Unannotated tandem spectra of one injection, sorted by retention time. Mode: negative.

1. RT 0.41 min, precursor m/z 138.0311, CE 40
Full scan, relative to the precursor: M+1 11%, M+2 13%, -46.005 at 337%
56.1657:100
56.7199:94
57.1412:84
65.1965:77
76.8116:91
91.7022:88

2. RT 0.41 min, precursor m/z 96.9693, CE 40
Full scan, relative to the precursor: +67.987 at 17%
78.9585:100
96.9691:18

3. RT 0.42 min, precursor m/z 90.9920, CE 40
60.9924:76
61.9958:64
62.9968:94
72.9926:24
90.9921:100

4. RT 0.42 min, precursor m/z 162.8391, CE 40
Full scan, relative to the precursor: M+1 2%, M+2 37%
72.9925:4
96.8799:5
118.9930:30
133.0504:6
162.8391:100

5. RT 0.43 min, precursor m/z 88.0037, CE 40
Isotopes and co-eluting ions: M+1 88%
53.2531:4
60.9925:100
63.0421:4
68.9365:3

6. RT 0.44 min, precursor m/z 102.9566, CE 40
59.0132:100

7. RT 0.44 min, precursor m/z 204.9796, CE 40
60.9924:13
61.0096:13
88.9875:100
104.9769:10
125.8739:14
132.9951:12
189.2127:11

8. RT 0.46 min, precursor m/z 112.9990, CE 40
68.9952:100

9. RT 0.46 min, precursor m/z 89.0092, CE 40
60.9924:100

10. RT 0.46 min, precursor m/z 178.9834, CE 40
60.9925:26
88.9875:100
90.9981:18
96.9882:9
134.9683:23
134.9882:17

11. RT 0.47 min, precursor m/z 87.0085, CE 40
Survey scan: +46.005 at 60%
75.7645:9
87.0083:100

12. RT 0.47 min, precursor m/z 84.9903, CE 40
57.9928:100

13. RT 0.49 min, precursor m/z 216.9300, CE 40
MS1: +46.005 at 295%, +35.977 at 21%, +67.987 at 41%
56.0378:6
57.9745:6
88.9878:26
90.9709:51
103.0279:7
144.9457:100
154.0135:6

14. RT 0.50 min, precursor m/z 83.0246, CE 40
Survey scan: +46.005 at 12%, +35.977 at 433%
82.9535:10
83.0247:100

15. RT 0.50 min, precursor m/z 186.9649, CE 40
60.9924:21
73.8923:4
75.9253:5
88.9876:100
96.8873:4
132.9174:6
142.9278:6
164.1764:5

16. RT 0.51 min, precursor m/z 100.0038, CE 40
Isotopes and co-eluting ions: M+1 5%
72.9926:100
100.0037:12

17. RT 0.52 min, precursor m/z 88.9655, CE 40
60.9925:100

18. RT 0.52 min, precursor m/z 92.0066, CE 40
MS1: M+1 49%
60.9924:3
62.9968:16
65.0139:100
72.9928:6

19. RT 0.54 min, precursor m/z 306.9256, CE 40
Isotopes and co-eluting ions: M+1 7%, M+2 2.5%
90.9711:29
144.9456:100
216.9308:13

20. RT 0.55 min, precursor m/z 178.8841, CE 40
60.9925:33
88.9877:100
90.9978:27
96.9884:4
122.9590:4
134.9684:20
134.9882:20

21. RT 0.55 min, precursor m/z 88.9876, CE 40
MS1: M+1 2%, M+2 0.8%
60.9924:100
88.9876:63

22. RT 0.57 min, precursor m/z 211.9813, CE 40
53.4377:25
62.7817:21
72.9928:100
108.8892:22
140.4857:23
170.8624:26
180.3233:25

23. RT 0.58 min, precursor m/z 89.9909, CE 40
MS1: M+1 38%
60.9924:100
61.9960:4
89.9912:5

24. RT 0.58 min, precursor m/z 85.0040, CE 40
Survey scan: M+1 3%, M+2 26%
57.9928:7
85.0039:100

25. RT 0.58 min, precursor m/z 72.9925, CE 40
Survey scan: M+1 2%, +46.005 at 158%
63.5998:2
69.8029:2
72.9926:100

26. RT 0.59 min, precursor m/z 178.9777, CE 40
60.9924:35
88.9877:100
90.9978:38
122.9589:17
134.9678:11
134.9883:35
150.9540:9
178.9782:4

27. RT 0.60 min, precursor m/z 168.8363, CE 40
80.9322:5
114.9518:3
145.8461:2
168.8363:100

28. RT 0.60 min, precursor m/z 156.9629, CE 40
60.9925:22
74.9932:20
84.9903:29
88.9878:100
102.9887:42
128.9005:6
128.9680:48
156.9628:13

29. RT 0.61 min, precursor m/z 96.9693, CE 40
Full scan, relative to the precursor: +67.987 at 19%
78.9585:100
96.9694:16

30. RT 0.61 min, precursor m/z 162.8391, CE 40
92.0865:10
118.9928:30
162.8392:100

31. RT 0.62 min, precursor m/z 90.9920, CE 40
60.9924:31
61.9965:24
62.9967:100
89.0262:22
90.9922:42

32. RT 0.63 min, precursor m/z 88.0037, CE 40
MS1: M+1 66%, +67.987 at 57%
54.0888:7
60.9924:100
69.3805:7
70.6874:11
71.3659:8
75.1793:7
79.3388:9

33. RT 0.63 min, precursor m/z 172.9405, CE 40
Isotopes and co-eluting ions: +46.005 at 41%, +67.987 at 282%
67.3389:30
78.6336:26
79.1475:27
81.0477:26
104.9540:51
110.9699:100

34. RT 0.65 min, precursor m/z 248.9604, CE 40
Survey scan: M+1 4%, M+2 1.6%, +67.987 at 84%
84.9905:3
112.9856:100

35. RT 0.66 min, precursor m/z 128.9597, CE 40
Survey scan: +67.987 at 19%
61.9876:77
83.0327:77
92.0882:100
122.1208:77

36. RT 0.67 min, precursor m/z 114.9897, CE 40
55.5237:99
63.7960:95
105.7677:89
108.3406:100

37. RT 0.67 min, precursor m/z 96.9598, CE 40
79.9568:3
96.9599:100

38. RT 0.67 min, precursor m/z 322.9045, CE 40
81.9017:52
94.9246:71
102.9570:100
217.1628:54
258.7716:54

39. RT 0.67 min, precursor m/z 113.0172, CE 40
51.3410:18
52.4255:18
58.8018:21
59.0067:18
68.9952:39
74.4285:19
77.2300:21
83.5361:20
84.9905:100
94.7854:17

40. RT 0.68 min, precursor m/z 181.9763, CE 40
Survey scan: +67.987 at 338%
79.9570:16
92.9937:11
112.9856:100
124.0075:77
136.9833:28
138.8699:27
156.1809:7

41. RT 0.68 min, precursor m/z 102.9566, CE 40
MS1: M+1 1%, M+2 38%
53.3818:6
74.9614:100
89.6295:6
99.5014:6
102.9566:31

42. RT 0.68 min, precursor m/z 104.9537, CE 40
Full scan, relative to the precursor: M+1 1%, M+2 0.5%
66.9580:9
72.0083:10
74.0242:17
76.9584:100
104.9536:39

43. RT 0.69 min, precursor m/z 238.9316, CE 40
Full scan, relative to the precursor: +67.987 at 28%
94.9249:22
96.9220:7
102.9566:100
112.9860:7

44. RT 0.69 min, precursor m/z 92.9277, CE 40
92.9278:100

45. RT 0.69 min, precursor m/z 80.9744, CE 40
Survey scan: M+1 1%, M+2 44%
54.0605:100

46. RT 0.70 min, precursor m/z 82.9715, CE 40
66.9585:100
76.9285:38

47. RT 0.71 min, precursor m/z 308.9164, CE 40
92.0873:33
92.9279:83
94.9252:32
116.1209:21
124.0077:100
276.7974:21

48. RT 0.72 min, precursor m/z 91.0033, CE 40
60.9925:10
62.9967:13
72.9927:100

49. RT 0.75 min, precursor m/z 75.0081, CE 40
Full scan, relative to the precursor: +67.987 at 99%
72.9925:2
75.0083:100

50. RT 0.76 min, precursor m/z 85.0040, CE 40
57.9927:8
68.9558:15
85.0039:100

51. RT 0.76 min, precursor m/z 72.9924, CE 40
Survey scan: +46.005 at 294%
51.1231:1
72.9926:100

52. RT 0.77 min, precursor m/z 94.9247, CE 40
79.9570:11
94.9248:100

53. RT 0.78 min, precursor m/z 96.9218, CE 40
60.9924:6
78.9585:100
79.9570:35
96.9219:74

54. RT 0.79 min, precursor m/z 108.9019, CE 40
58.3027:23
108.9017:100

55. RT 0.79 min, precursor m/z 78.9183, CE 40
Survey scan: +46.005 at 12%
63.9619:11
78.9185:100

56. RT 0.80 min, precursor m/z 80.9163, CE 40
79.9569:2
80.9164:100

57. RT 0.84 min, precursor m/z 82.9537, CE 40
66.9586:4
82.9537:100

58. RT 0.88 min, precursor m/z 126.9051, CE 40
126.9051:100
127.0515:3

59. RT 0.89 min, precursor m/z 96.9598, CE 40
78.9585:14
79.9570:4
96.9599:100

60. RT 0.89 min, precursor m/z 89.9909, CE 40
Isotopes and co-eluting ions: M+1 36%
60.9924:100
61.9958:4
89.9911:5

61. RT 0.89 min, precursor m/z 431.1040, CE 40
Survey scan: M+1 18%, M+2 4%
60.9925:19
88.9878:100

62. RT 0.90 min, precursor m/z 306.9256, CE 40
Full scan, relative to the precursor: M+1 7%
90.9710:28
126.9048:6
144.9456:100
216.9306:16

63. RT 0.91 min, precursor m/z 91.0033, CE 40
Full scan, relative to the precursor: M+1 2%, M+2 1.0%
60.9924:73
61.9959:21
62.9967:100
72.9925:23

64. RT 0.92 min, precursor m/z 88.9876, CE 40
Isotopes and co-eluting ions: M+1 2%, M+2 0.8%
60.9924:100
88.9876:68

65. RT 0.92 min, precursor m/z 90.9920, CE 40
60.9926:100
61.9959:91
62.9968:89
72.9926:33
77.0901:11
81.0470:14
90.9920:91

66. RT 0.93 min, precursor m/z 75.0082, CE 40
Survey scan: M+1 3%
51.4818:1
71.0200:1
72.9928:2
75.0083:100

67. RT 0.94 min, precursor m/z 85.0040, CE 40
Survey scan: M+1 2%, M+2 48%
57.9928:6
68.9555:1
85.0038:100

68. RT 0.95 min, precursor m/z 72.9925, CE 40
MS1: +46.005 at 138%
56.5235:1
61.1515:1
72.9926:100

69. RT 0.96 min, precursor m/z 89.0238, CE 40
60.9925:100

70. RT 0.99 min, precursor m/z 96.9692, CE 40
78.9585:100
79.9568:32

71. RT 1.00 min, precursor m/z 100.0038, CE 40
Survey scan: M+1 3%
72.9925:100
100.0037:12

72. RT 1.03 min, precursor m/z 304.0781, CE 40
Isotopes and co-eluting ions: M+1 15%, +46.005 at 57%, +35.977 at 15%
55.9162:77
58.0126:80
60.8916:79
88.9872:100
146.9615:84

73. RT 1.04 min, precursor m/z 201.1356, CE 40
60.9924:15
88.9877:75
110.9700:100
114.0563:3
115.0151:5
128.9805:5
156.0781:6

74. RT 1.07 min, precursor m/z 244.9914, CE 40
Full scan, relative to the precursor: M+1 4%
71.0133:38
72.9926:61
96.9600:28
96.9885:16
101.9072:7
103.0056:7
112.9856:12
115.0037:81
124.9913:13
133.0144:100
136.9856:70
154.9971:51

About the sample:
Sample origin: Canis lupus familiaris
Mass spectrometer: Thermo Q Exactive Orbitrap
This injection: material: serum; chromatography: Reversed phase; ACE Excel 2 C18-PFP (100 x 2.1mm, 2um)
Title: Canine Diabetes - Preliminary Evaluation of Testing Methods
